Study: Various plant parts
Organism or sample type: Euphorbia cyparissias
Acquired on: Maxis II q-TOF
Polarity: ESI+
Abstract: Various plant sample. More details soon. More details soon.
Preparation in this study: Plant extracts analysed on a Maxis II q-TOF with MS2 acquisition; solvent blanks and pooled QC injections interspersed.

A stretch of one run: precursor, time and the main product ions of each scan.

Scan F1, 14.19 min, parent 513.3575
153.089 17
159.078 22
239.176 37
265.154 12
267.170 50
277.152 13
283.163 15
295.164 67
313.174 100
314.177 13

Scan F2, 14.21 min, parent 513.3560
153.088 20
239.174 39
265.153 18
267.168 55
277.154 17
283.164 32
284.168 16
295.163 62
312.163 30
313.174 100

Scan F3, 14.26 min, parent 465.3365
195.112 3
236.154 4
237.158 9
247.144 6
249.160 8
250.133 3
265.154 100
266.157 12
267.170 99
268.173 14

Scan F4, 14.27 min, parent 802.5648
121.099 20
229.137 23
259.202 27
275.195 16
313.268 100
314.280 12
333.238 55
349.231 14
467.371 25
589.475 65

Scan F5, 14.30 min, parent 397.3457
149.130 9
157.099 17
159.114 20
173.131 12
187.146 9
211.146 10
253.188 10
369.341 13
379.330 100
380.333 10

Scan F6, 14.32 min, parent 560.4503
109.100 7
169.118 4
255.155 6
287.179 37
313.268 27
467.364 100
468.371 14
493.381 6
525.408 40
526.410 8

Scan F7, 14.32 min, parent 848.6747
149.021 6
193.156 51
205.192 11
219.207 14
391.277 8
405.344 19
423.356 100
424.358 18
441.365 27
458.392 29

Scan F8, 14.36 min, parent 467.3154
213.124 21
225.123 13
237.124 19
253.119 13
267.170 100
268.172 14
277.153 16
295.164 99
296.168 15
313.174 52

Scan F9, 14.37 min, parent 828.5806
259.201 25
275.194 15
333.236 35
339.283 100
349.231 26
533.411 24
573.442 18
613.468 13
615.486 76
616.487 16

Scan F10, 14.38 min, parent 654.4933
227.123 25
273.179 35
289.175 23
313.268 100
347.216 44
363.210 17
467.364 31
585.440 31
603.449 27
619.445 20

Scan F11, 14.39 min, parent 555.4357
190.118 4
236.124 100
237.127 6
254.134 48
255.140 3
366.257 47
367.261 4

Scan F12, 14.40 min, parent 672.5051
95.085 10
177.123 9
239.232 10
241.139 20
267.155 11
269.170 21
313.269 100
314.271 13
507.396 44
508.403 9

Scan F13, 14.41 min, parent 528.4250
135.115 10
163.108 3
181.120 6
255.155 100
256.157 9
313.268 46
314.272 6
493.380 48
494.384 9

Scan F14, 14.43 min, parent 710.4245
153.088 18
171.077 17
237.122 16
265.153 27
283.165 20
293.148 67
311.159 100
329.169 26
371.179 16
511.334 18

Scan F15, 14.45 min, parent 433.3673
97.028 9
125.057 13
167.067 100
168.070 7
335.324 40
363.317 10
397.338 7
398.345 10
415.350 32
416.358 9

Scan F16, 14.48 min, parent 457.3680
135.115 49
153.125 26
189.160 14
191.177 15
421.338 79
422.341 25
423.353 80
439.348 100
440.355 29
441.366 81

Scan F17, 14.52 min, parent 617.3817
105.032 50
173.093 28
177.052 94
183.172 16
239.137 28
253.118 16
267.169 27
277.152 18
295.164 100
313.174 66

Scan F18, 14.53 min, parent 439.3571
95.083 11
109.099 12
191.176 19
203.177 16
217.195 11
233.150 15
285.252 32
421.339 100
422.343 23
423.355 18

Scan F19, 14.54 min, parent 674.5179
139.109 17
213.109 12
259.202 20
267.154 15
275.194 17
313.268 100
314.271 15
349.230 13
453.350 15
589.471 28

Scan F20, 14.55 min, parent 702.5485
109.098 28
229.139 63
263.232 23
293.148 26
311.159 47
337.268 100
353.263 25
491.364 77
505.376 27
617.502 80

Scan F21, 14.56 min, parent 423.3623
137.130 19
161.130 21
193.155 24
205.155 17
219.208 23
231.206 19
245.221 44
381.308 29
405.343 100
406.346 20

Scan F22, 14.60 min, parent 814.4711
267.170 22
277.155 23
295.164 91
313.175 62
355.183 44
373.193 22
415.202 24
555.360 22
675.399 100
676.401 26

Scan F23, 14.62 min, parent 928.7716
163.145 11
193.156 23
205.191 12
219.207 24
405.345 10
423.355 100
424.359 19
441.365 38
442.366 6
458.391 35

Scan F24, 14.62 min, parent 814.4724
267.170 19
295.164 82
313.174 59
337.174 17
355.184 38
373.194 24
415.204 29
555.356 20
675.398 100
676.401 25

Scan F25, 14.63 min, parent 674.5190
227.123 70
259.201 35
275.195 28
276.202 15
313.268 100
333.237 24
349.230 13
350.237 13
467.363 21
589.473 56

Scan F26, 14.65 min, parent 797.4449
183.172 16
267.168 36
277.153 16
295.163 100
313.174 55
355.184 37
373.197 21
415.202 16
555.363 17
675.401 53

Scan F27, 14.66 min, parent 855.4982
275.199 47
349.241 56
366.296 44
413.370 49
423.348 100
424.360 73
425.358 61
429.370 41
441.360 62
642.498 42

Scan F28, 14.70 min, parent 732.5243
95.084 8
229.137 10
241.138 18
257.123 100
258.109 31
267.263 7
341.297 63
495.392 20
697.477 7
732.514 25

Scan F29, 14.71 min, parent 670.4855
109.099 24
149.094 15
229.136 13
241.140 19
311.153 15
311.251 12
313.268 100
397.214 13
467.362 15
635.444 18

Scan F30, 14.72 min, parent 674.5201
227.124 26
241.190 20
259.201 63
275.195 21
313.268 100
333.236 22
349.230 18
350.237 16
589.472 73
590.475 18

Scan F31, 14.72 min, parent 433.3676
97.028 8
97.098 6
99.041 5
125.057 11
167.067 100
335.324 89
336.328 17
363.316 13
415.345 9
416.353 5

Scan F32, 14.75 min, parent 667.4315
329.105 24
357.102 29
371.114 4
389.126 100
390.129 12

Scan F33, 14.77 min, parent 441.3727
109.099 4
113.058 5
149.130 4
161.129 4
191.177 4
203.175 4
217.191 4
405.344 7
423.354 100
424.355 22

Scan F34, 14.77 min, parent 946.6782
81.068 57
95.084 69
121.099 39
123.115 53
135.113 58
251.196 53
297.179 57
309.233 34
491.364 53
946.664 100

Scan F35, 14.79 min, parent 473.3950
109.100 12
189.159 47
205.192 21
373.269 13
437.368 100
438.369 22
455.342 31
455.376 38
456.344 15
457.360 32

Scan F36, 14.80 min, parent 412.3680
95.085 8
109.099 7
159.113 7
253.188 7
275.265 7
384.330 22
394.351 32
395.358 12
397.339 100
398.340 18

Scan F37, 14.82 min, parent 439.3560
113.057 26
191.177 24
193.118 16
205.155 9
205.191 13
217.193 11
233.150 23
411.352 12
421.338 100
422.341 24

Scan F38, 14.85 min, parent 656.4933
109.099 31
135.114 13
159.114 15
177.124 13
313.267 45
349.231 12
419.323 17
437.333 100
438.336 18
605.447 14

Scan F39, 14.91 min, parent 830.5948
261.217 24
269.167 16
335.252 44
339.282 100
340.287 16
533.410 64
534.417 17
599.491 17
617.503 73
618.508 14

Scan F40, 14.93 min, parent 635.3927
105.032 22
239.137 16
253.117 18
267.168 35
277.153 32
295.163 100
296.167 15
313.173 58
335.157 13
417.196 13

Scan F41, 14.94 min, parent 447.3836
157.098 7
159.113 8
173.129 9
175.109 6
383.359 10
393.344 61
394.345 16
411.354 100
412.356 25
429.364 22

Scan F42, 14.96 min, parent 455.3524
205.191 23
234.157 28
409.337 45
410.343 22
421.338 100
422.343 35
423.316 21
437.331 39
438.340 73
439.347 59

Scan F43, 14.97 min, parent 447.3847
157.098 4
159.114 5
173.129 5
383.359 7
393.345 55
394.347 10
411.356 100
412.359 20
429.365 22
430.368 5

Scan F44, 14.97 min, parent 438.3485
199.144 17
234.156 23
312.275 19
351.259 22
353.274 19
410.342 24
420.329 20
421.336 17
423.317 100
424.321 20

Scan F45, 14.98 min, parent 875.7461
383.359 4
393.344 25
394.346 4
411.355 100
412.357 18
429.364 21
430.367 4
447.374 14

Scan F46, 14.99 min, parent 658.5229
121.099 12
139.109 10
241.138 74
255.153 12
275.194 10
313.267 100
314.270 12
467.365 68
468.368 12
479.362 28

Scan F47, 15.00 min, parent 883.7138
205.191 65
391.329 40
392.335 32
409.339 46
411.351 33
420.329 39
421.339 98
422.341 36
437.332 100
438.337 70

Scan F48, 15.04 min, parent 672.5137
109.100 7
197.113 20
215.123 15
313.267 13
325.283 25
399.228 6
407.358 42
408.360 7
441.364 100
442.368 20

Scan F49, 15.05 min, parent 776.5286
263.138 8
281.147 29
291.131 14
309.141 100
310.144 9
311.158 6
327.152 71
328.156 11
425.223 17
509.312 8

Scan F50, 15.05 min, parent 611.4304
153.089 15
173.093 33
183.170 14
239.137 29
253.118 22
267.168 27
277.153 13
295.163 100
313.174 67
495.336 21

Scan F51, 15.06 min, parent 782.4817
105.031 32
263.138 12
281.149 25
291.132 29
297.141 14
309.143 100
327.152 45
407.215 20
431.178 19
449.183 13

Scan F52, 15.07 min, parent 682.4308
95.047 100
107.083 25
109.063 36
123.041 51
133.098 22
135.078 27
135.114 23
161.093 68
165.124 67
189.087 34

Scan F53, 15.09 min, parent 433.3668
99.042 5
125.058 6
135.114 6
167.067 60
317.313 7
335.324 100
335.375 6
336.327 18
363.317 7
415.347 11

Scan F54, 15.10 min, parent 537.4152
107.084 5
147.114 12
171.113 10
207.135 32
281.169 78
282.168 6
313.266 67
314.274 6
519.394 100
520.397 19

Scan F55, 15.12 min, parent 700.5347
109.099 15
119.083 17
135.077 14
227.125 16
229.137 13
273.179 28
341.297 100
347.213 17
495.394 45
535.422 45

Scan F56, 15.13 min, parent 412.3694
136.087 11
157.096 12
158.105 13
229.152 8
384.331 32
393.344 13
394.349 41
395.357 11
397.337 100
398.342 21

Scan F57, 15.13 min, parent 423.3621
137.130 21
173.129 32
185.127 15
199.145 13
203.139 34
243.170 26
271.199 19
337.281 100
338.285 13
405.343 44

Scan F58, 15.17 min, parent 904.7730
393.343 11
411.352 20
412.361 100
413.364 21
423.351 25
429.363 95
430.366 17
441.364 21
446.389 10
464.400 13

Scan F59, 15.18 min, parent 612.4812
95.084 12
133.099 16
147.112 12
211.200 11
259.199 36
275.196 23
285.235 100
333.238 42
479.363 38
561.436 24

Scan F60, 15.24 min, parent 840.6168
149.129 32
269.168 19
451.295 75
491.361 23
503.364 100
504.365 19
519.357 53
559.425 19
755.565 32
840.605 57

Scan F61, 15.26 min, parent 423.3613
109.098 40
147.114 39
149.131 38
163.145 39
189.159 40
191.173 52
205.155 61
205.191 78
271.235 87
405.341 100

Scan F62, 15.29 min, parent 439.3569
109.098 6
191.138 10
191.176 8
203.174 6
205.191 8
221.150 7
245.222 7
247.163 9
421.337 100
422.341 25

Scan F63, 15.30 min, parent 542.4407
121.098 7
139.109 6
167.104 4
241.138 100
242.142 8
341.297 37
342.300 4
507.393 35
508.397 8

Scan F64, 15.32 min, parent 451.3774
125.057 7
137.057 4
155.068 5
167.066 29
179.104 5
363.317 13
415.348 11
433.358 100
434.362 22
435.336 4

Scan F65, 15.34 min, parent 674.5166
109.099 13
229.139 24
239.087 11
283.149 17
313.267 100
314.271 13
399.316 14
401.244 59
639.468 49
640.470 10

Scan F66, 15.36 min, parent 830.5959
259.200 49
275.195 18
333.235 32
341.297 97
342.301 15
349.228 20
495.392 34
535.423 33
617.500 100
618.505 22

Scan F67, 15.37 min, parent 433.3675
83.084 4
123.114 4
167.067 22
317.312 7
335.323 100
336.328 15
391.349 5
397.358 4
414.370 6
415.361 5

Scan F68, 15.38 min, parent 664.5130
121.099 11
149.130 11
261.215 22
335.251 80
336.254 12
337.265 12
351.246 10
529.377 100
530.383 22
613.469 33

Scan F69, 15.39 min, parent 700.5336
109.099 16
227.122 71
267.153 26
273.178 34
274.184 20
341.297 100
495.395 32
615.486 37
631.484 16
632.486 19

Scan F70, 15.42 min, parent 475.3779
109.099 43
123.113 43
187.143 46
205.191 100
223.127 47
233.149 42
297.251 36
439.347 62
457.356 64
458.364 43

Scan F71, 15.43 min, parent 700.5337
145.098 12
227.123 26
267.153 46
273.177 18
274.183 15
341.298 100
342.302 19
348.220 11
615.487 29
631.481 12

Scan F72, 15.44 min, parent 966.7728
187.144 7
205.191 21
233.149 11
297.251 9
413.331 7
439.345 23
457.357 40
458.368 15
475.367 100
476.371 15

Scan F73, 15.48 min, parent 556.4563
85.028 11
153.125 13
181.118 10
199.130 4
255.153 100
256.155 7
341.298 52
342.299 6
521.408 84
522.411 20

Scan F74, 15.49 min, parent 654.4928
223.129 11
227.122 15
241.137 22
255.153 15
297.161 21
313.267 100
314.270 10
381.218 10
467.362 36
535.388 9

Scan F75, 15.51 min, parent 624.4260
95.085 4
109.100 5
139.108 15
183.097 100
184.100 18
280.164 4
308.155 9
313.267 4
424.238 23
425.244 4

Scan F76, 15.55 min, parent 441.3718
95.083 44
109.099 67
121.099 56
135.114 56
147.113 34
161.129 35
191.174 62
203.174 59
217.190 44
423.354 100

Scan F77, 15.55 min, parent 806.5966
263.231 26
313.266 100
314.269 9
331.275 9
337.263 54
467.362 56
468.365 9
575.490 24
576.495 8
593.501 9

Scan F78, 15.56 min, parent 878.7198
127.145 31
149.019 17
271.235 39
275.158 26
293.169 10
407.357 10
419.307 100
420.307 14
425.368 10
460.403 31

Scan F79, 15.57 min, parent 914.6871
95.083 26
251.195 100
271.236 23
309.236 29
325.233 33
477.355 22
491.360 42
507.359 52
559.423 54
577.435 23

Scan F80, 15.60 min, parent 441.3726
95.083 29
109.099 29
121.099 24
135.114 23
149.129 24
191.175 64
203.174 55
217.190 34
422.338 31
423.352 100

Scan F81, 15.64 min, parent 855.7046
393.327 100
394.329 15
445.357 12

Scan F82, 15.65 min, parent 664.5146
259.200 33
275.195 23
333.235 54
337.266 100
349.229 19
531.393 41
571.423 36
595.457 14
613.469 49
614.471 14

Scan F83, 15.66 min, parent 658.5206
109.099 10
183.097 33
227.123 100
277.209 20
313.266 66
351.244 42
411.336 11
467.360 11
483.355 11
589.469 20

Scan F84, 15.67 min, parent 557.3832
153.087 30
159.077 27
171.077 24
193.082 31
237.122 47
265.152 37
283.160 38
293.147 45
311.156 100
329.166 29

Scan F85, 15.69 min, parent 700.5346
97.064 16
217.154 21
273.180 22
341.295 100
348.219 23
535.418 22
614.480 19
615.479 80
616.491 15
632.486 31

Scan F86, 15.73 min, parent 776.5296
263.136 15
281.147 27
291.131 27
297.140 14
309.141 100
310.145 12
327.151 67
407.211 21
425.222 20
443.232 10

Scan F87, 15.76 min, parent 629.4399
213.124 16
225.123 14
239.136 15
241.065 11
253.117 16
267.168 38
277.153 37
295.162 100
313.171 81
411.246 20

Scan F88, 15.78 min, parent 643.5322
227.122 12
241.137 17
259.199 14
277.209 25
313.266 100
314.270 37
351.245 52
352.248 24
589.470 30
590.471 27

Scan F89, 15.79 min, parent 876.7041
85.099 8
127.146 40
149.020 40
275.158 46
293.168 11
419.305 100
420.307 15
423.352 41
424.353 9
441.362 33

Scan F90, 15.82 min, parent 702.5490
227.122 69
259.199 43
275.193 32
276.197 19
333.234 19
341.297 100
349.232 21
495.391 34
617.501 71
634.504 20

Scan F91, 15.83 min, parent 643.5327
161.129 12
165.124 16
259.199 28
277.209 21
313.266 100
314.270 39
351.245 47
352.248 20
589.469 25
590.472 23

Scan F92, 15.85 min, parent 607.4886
95.083 20
109.100 22
161.129 15
183.097 80
191.174 23
259.198 28
277.208 36
313.267 100
351.242 52
589.467 51

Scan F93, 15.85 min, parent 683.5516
95.047 8
165.123 8
227.124 15
290.134 7
308.141 100
309.145 10
326.152 5
364.205 21
382.213 24
494.335 19

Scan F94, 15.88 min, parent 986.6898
107.083 38
109.099 59
119.083 46
121.098 39
131.082 37
133.099 67
147.113 43
159.112 46
259.199 100
275.193 53

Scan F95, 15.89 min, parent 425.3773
95.084 27
109.099 48
123.114 39
191.176 28
205.190 26
217.190 28
229.189 42
247.200 56
259.200 53
407.358 100

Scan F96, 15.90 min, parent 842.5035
271.235 44
295.162 95
313.172 61
355.181 39
373.193 26
381.399 26
415.200 36
583.386 21
703.425 100
704.430 27

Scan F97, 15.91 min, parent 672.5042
109.099 50
139.108 33
155.103 39
173.113 23
229.138 100
311.250 60
313.265 41
401.243 17
465.347 40
467.362 20

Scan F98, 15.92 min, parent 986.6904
93.068 46
107.082 47
119.082 49
121.098 47
133.098 73
145.097 48
147.113 53
159.113 52
259.199 100
275.193 63

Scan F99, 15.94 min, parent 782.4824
105.032 14
267.167 16
285.177 100
295.162 81
313.171 42
355.182 47
415.200 16
523.364 14
643.406 75
644.405 13

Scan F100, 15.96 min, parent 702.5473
95.084 13
109.098 13
227.122 18
241.136 30
259.200 25
275.193 13
341.295 100
342.299 13
495.391 30
617.497 35
